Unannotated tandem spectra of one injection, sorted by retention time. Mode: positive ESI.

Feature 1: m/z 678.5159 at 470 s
523.459:100  524.473:39  537.484:12  109.095:11  225.208:10
125.137:9  299.255:8  112.120:8  309.267:7  537.433:7
581.218:6  524.380:5  207.203:5  309.299:5

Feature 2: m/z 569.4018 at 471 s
569.394:100  121.098:4  239.148:4  371.215:3  136.119:3
270.130:3  112.111:2  286.129:2  107.052:2  117.064:2
129.075:2  325.130:2  161.103:2  399.118:2

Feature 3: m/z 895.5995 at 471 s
341.106:100  323.100:88  168.063:50  156.040:39  198.052:37
284.052:33  266.040:20  150.053:20  305.087:15  248.029:14
324.115:13  169.070:9  325.112:7  126.059:7

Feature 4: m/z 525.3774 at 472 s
525.374:100  217.104:6  117.069:5  191.140:4  259.119:4
107.029:4  179.004:3  235.104:3  523.386:3  523.610:3
486.229:3  166.097:3  233.156:3  494.255:3

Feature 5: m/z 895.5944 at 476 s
341.105:100  323.093:61  156.042:50  198.045:42  284.050:39
168.063:29  266.039:21  342.100:12  305.078:12  150.051:11
284.292:9  248.023:6  324.100:6  156.069:6

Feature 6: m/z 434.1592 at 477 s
119.085:100  434.160:22  378.092:12  167.995:11  260.018:7
316.082:6  379.109:6  253.161:6  120.087:5  183.111:4
149.102:4  105.063:4  157.052:3  198.883:3

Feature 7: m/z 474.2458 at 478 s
191.145:100  418.172:85  173.122:44  152.018:41  131.082:26
192.147:26  225.137:21  325.129:13  419.197:11  183.084:11
174.133:9  267.183:9  268.088:9  324.148:9

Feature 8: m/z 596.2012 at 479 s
596.197:100  191.130:50  191.156:24  191.184:23  446.089:21
191.106:20  383.197:16  446.165:13  177.115:13  594.390:13
177.081:12  446.039:12  540.194:11  541.104:11

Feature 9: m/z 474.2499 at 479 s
191.141:100  418.183:46  173.142:17  472.396:15  152.017:13
268.094:9  419.201:8  472.359:8  418.298:8  349.161:8
132.088:7  169.998:7  117.104:7  153.022:7

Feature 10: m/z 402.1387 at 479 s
119.091:100  115.041:42  284.058:40  120.096:23  167.991:22
251.173:19  166.980:17  117.062:16  286.065:16  289.145:16
350.314:16  400.383:14  162.052:13  285.075:13

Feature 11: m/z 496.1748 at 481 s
119.084:100  378.099:47  117.075:37  496.178:33  120.087:18
329.726:15  183.988:12  297.240:11  105.044:11  361.214:10
436.180:10  167.991:10  456.237:10  229.163:10

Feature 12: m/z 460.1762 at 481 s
237.125:100  356.115:59  293.184:32  209.133:32  460.172:18
357.116:16  105.073:16  238.131:15  181.100:10  300.050:8
215.139:8  223.109:8  151.071:7  222.120:6

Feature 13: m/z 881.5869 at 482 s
168.065:100  291.074:63  249.061:51  184.038:45  309.090:40
248.030:37  284.055:36  327.090:34  193.098:32  266.045:23
142.021:21  273.063:21  166.025:11  126.053:10

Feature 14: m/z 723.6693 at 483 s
362.349:100  363.351:34  551.508:15  100.111:11  327.292:9
549.509:9  550.521:8  313.275:7  245.223:5  364.355:5
107.074:4  299.225:4  161.140:4  299.255:4

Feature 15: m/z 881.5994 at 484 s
168.068:100  291.071:56  327.107:47  309.096:47  166.031:32
284.055:31  266.051:30  193.093:26  291.044:24  273.064:23
184.036:16  126.047:15  309.134:15  249.074:14

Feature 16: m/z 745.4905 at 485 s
195.002:100  384.323:15  419.228:12  551.517:11  109.099:10
196.003:10  521.282:10  447.255:9  327.275:7  573.481:6
299.261:6  572.519:6  743.550:6  364.253:6

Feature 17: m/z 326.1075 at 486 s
199.959:100  166.984:34  165.984:28  165.966:28  242.238:11
199.913:11  201.955:10  200.982:10  167.979:7  200.961:6
256.275:4  118.059:3  102.085:2  124.027:2

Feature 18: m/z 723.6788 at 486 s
362.349:100  363.352:27  551.513:12  299.262:9  100.118:6
364.354:6  552.533:5  327.305:5  550.519:4  549.465:3
549.498:3  245.235:3  280.275:3  280.253:3

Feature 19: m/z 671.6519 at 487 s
310.308:100  362.339:47  311.310:25  280.267:8  363.311:7
100.110:4  364.345:4  184.183:4  254.246:3  263.232:3
263.206:3  310.212:3  165.157:3  184.151:3

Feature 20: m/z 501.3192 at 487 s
501.323:100  499.344:12  293.199:11  361.084:10  123.097:9
225.126:9  193.117:8  163.108:8  247.311:8  339.193:8
252.054:8  297.201:7  247.144:7  412.265:7

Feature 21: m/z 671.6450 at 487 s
310.310:100  362.333:31  311.317:25  362.407:9  109.097:9
310.362:7  245.222:7  592.313:6  363.334:6  95.087:5
165.160:5  457.121:4  177.191:4  363.252:4

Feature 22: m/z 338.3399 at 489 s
338.336:100  254.244:49  336.328:25  256.249:21  326.894:21
109.096:18  133.101:18  159.123:18  171.122:17  137.117:16
142.118:16  145.104:16  128.105:15  257.266:15

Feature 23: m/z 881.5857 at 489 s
168.067:100  184.037:33  309.082:29  327.088:28  291.075:22
879.587:18  249.059:16  166.023:14  266.043:14  193.097:14
248.034:13  284.046:11  292.071:11  273.066:10

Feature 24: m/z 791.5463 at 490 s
791.553:100  789.494:11  789.453:8  95.089:5  184.074:4
253.909:4  525.198:4  538.530:4  559.408:4  186.070:4
478.312:3  682.230:3  549.319:3  248.164:3

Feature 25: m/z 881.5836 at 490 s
291.073:100  327.095:76  168.061:74  266.042:64  284.055:57
309.084:52  193.097:50  184.033:50  249.062:42  248.028:40
206.027:34  186.070:26  151.082:25  142.018:21

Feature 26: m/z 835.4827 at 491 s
835.491:100  663.363:5  300.283:3  315.117:3  248.021:2
327.096:2  266.030:2  354.181:2  653.288:2  765.399:2
390.157:2  350.269:2  206.011:2  690.506:2

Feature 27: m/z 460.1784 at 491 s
237.127:100  189.126:45  404.111:31  460.176:20  238.128:17
195.077:8  405.117:8  190.126:7  197.092:6  300.045:5
222.094:4  181.094:4  181.062:4  161.100:3

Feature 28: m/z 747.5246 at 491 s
747.523:100  195.000:21  745.491:6  327.290:4  196.008:4
386.342:4  312.297:3  551.506:3  419.220:2  123.120:2
137.124:2  591.494:2  142.075:2  117.075:2

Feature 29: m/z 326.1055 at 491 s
199.968:100  165.979:44  166.983:38  242.262:23  167.978:23
199.920:13  324.334:12  217.146:11  200.961:11  200.981:11
242.210:10  149.147:10  124.072:9  143.088:9

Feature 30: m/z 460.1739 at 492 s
237.128:100  404.117:43  460.170:33  405.110:20  189.128:18
348.047:14  222.097:12  238.131:11  195.071:9  117.069:9
189.103:8  236.129:8  136.023:8  159.085:7

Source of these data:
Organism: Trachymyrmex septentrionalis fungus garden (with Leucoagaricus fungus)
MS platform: maXis
Study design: Fungus gardens of the ant Trachymyrmex septentrionalis were collected from colonies at several sites and extracted with dichloromethane-methanol. The study is a survey of fungus garden chemistry by LC-MS/MS, with solvent blanks and standard mixes as controls.
Extract: dichloromethane-methanol 2:1
Material: fungus garden
Method: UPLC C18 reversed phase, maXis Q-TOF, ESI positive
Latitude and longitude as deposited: 34.68 N, 78.60 W
Health: healthy
Setting: North Carolina (colony collection site)
Dataset: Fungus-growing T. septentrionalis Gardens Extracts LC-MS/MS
